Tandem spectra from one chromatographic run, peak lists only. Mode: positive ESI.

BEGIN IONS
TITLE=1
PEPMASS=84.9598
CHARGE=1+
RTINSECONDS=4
68.982 100
69.015 5
75.973 33
75.991 9
END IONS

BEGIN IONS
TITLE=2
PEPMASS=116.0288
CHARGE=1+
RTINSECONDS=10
60.985 34
61.000 10
61.064 9
62.982 48
70.063 47
71.927 17
72.080 55
72.935 100
75.001 23
84.958 26
84.969 11
END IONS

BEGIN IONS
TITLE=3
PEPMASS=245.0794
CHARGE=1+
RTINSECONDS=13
88.980 100
89.030 6
98.930 92
98.956 17
128.008 77
136.060 18
141.903 60
141.952 4
144.916 76
144.960 5
180.946 10
184.880 50
184.926 4
209.867 27
210.875 35
210.905 7
END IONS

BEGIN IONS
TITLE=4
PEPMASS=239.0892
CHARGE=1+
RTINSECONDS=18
96.124 31
117.958 37
124.076 75
124.113 4
135.870 100
135.907 6
135.920 7
151.921 55
176.057 73
176.804 15
182.996 10
192.970 46
200.879 51
205.121 24
205.135 15
220.873 24
223.827 36
229.824 20
233.005 6
233.106 17
233.272 20
237.284 3
END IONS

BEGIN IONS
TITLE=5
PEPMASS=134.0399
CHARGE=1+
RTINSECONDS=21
60.986 51
75.002 100
75.048 5
80.048 80
80.087 8
80.097 3
91.123 7
94.900 65
94.942 4
94.955 4
118.024 85
118.065 5
118.918 39
END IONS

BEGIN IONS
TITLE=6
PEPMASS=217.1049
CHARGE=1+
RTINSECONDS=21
98.930 44
111.893 62
111.932 5
118.925 54
136.920 60
137.927 8
141.186 5
152.044 11
155.045 12
155.171 28
169.190 6
198.927 100
198.969 8
199.092 34
END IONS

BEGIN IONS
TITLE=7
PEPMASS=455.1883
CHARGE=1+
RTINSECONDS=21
117.080 17
307.669 6
347.069 18
352.346 16
352.921 15
361.773 22
368.294 50
368.994 6
369.048 17
370.212 6
388.278 55
391.784 24
396.795 10
397.960 13
397.996 4
416.732 3
436.792 54
436.879 3
438.816 11
455.186 100
END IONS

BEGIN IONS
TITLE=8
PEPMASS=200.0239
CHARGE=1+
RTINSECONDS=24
62.061 29
72.935 9
87.961 38
96.961 85
97.003 3
97.105 9
102.092 100
102.952 35
111.866 4
111.892 18
113.965 8
117.934 40
117.959 5
121.099 20
121.950 37
167.025 10
185.092 12
197.131 3
END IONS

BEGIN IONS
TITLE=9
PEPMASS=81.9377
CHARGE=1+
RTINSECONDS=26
62.484 100
62.506 13
62.518 7
65.965 49
81.937 38
END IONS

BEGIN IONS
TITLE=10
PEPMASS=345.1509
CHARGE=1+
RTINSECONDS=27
80.928 17
96.935 56
96.965 6
119.035 100
119.076 8
126.977 33
136.062 68
137.870 9
218.884 24
249.870 56
249.929 3
254.863 36
255.868 27
257.818 28
282.882 15
289.717 5
303.822 14
306.791 4
310.036 9
316.801 17
327.883 21
329.954 15
345.151 30
END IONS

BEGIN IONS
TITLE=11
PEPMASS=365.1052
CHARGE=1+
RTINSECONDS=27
97.029 28
121.102 56
195.864 8
252.221 5
258.967 6
267.993 9
268.016 4
279.123 5
281.213 4
293.313 45
311.833 87
315.778 42
315.814 18
325.258 100
325.344 4
334.692 6
346.804 29
END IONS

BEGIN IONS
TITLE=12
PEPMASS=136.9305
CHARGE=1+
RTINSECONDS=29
60.986 100
61.012 12
61.030 3
66.964 85
71.929 52
72.938 31
76.971 28
81.937 89
81.963 9
81.980 4
93.971 58
94.039 58
107.059 73
107.096 8
107.119 3
120.954 84
120.991 5
121.016 4
121.038 53
121.085 24
121.147 5
END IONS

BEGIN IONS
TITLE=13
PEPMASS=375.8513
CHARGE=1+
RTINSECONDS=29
77.036 26
83.063 25
91.978 24
217.002 24
224.106 15
237.848 5
262.872 5
267.846 100
267.902 12
268.096 9
288.753 25
311.832 56
311.873 6
315.054 16
315.153 26
319.821 17
354.871 13
END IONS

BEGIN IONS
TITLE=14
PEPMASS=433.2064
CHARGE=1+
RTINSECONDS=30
109.855 19
166.140 20
251.120 17
257.108 10
291.012 34
300.886 43
316.801 58
330.669 5
342.816 13
357.805 100
359.394 11
373.826 49
373.862 12
375.817 42
END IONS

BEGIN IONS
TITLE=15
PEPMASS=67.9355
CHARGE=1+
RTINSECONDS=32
63.537 100
END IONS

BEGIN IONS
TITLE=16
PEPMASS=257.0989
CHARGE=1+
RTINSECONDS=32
65.091 10
98.954 100
98.994 14
99.011 6
150.925 20
151.902 48
173.867 90
173.922 5
180.866 29
197.891 93
197.935 7
197.973 5
199.932 44
END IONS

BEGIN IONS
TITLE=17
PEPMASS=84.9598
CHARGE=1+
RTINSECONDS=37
63.927 25
66.991 4
84.959 100
END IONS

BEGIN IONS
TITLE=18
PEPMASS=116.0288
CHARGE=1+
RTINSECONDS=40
60.987 100
61.020 5
70.065 52
71.929 32
72.937 20
74.032 4
74.080 5
75.022 23
75.041 4
75.084 3
76.999 30
77.019 4
102.923 22
102.941 4
END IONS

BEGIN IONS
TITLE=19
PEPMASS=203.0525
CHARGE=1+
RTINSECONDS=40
114.969 13
115.109 6
141.920 100
141.967 6
146.892 89
154.980 39
155.019 5
162.914 66
162.950 5
186.141 29
END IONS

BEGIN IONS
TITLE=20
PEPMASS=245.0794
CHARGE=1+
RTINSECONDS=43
84.881 29
84.959 60
96.939 72
139.993 92
140.047 5
140.910 88
158.043 83
158.082 8
166.966 10
167.132 18
167.944 24
173.928 56
177.064 36
177.100 4
180.926 32
186.909 100
199.136 12
202.894 36
211.245 24
229.871 50
END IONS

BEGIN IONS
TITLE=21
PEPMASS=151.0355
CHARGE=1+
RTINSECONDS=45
65.895 8
66.019 43
67.019 56
68.016 17
68.932 8
68.981 100
69.012 27
69.028 5
70.914 7
70.983 22
79.991 5
86.992 20
87.011 4
95.058 69
95.087 6
95.098 4
104.957 32
107.958 42
107.990 3
132.899 28
136.077 52
END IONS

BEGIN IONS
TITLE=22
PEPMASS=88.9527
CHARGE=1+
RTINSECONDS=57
63.081 22
72.080 100
73.082 41
73.116 7
END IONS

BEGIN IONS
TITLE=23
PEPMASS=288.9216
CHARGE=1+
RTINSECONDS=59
90.978 100
99.097 11
112.112 41
186.908 34
230.982 25
261.264 4
END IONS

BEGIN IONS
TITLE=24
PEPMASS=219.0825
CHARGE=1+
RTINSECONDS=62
62.980 21
82.944 100
82.982 4
82.993 3
83.031 5
132.906 4
202.054 18
210.774 10
END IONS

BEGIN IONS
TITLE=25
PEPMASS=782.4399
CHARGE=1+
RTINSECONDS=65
82.943 25
98.884 12
100.084 16
255.916 10
258.818 41
316.780 17
370.734 17
376.727 9
428.692 9
432.697 18
436.987 7
488.658 27
492.687 9
520.084 10
546.610 82
548.609 24
549.874 27
550.606 49
572.412 6
607.052 9
608.059 10
608.570 89
608.615 18
610.563 43
614.656 6
663.216 13
664.529 100
664.635 5
664.799 5
666.525 39
666.625 6
667.953 10
668.517 94
728.363 8
778.432 34
778.462 16
END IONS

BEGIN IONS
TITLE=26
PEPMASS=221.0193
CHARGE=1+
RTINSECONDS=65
164.930 100
164.976 11
164.995 7
END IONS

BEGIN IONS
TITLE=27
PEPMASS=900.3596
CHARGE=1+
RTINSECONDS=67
80.946 58
397.287 6
441.856 5
473.107 8
548.606 100
550.599 25
550.630 14
550.840 6
591.274 11
668.512 4
714.309 8
726.746 4
782.430 41
784.434 17
786.422 75
786.492 6
881.726 24
END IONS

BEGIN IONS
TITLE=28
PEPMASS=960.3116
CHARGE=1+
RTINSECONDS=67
140.901 17
211.047 8
256.813 13
296.113 9
340.060 3
343.888 5
370.410 3
554.601 26
554.671 3
608.570 19
666.525 6
762.501 3
778.446 28
782.441 24
784.439 29
785.594 5
786.427 100
788.420 26
788.571 3
876.856 7
END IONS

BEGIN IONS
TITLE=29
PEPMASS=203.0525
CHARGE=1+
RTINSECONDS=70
82.944 38
84.082 100
84.107 8
END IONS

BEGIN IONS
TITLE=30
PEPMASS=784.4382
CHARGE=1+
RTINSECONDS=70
80.947 93
80.980 7
82.944 94
147.841 7
196.856 17
198.856 57
256.818 9
372.738 62
373.364 9
374.735 13
428.224 7
430.688 9
432.693 28
434.691 42
451.505 6
488.653 80
492.654 58
548.609 42
550.603 39
552.602 52
552.663 6
553.008 11
556.266 16
559.984 7
608.566 76
612.569 8
613.827 21
666.523 66
666.596 11
666.683 27
668.518 100
670.516 28
671.653 5
672.513 27
726.479 64
728.475 10
END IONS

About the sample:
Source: Homo sapiens
MS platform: 6540 Q-TOF LC/MS
Run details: treatment: IL-12/IL-18 cytokines; material: MAIT cells (CD161+ TCR Va7.2+), intracellular extract; time: 16 h
Dataset: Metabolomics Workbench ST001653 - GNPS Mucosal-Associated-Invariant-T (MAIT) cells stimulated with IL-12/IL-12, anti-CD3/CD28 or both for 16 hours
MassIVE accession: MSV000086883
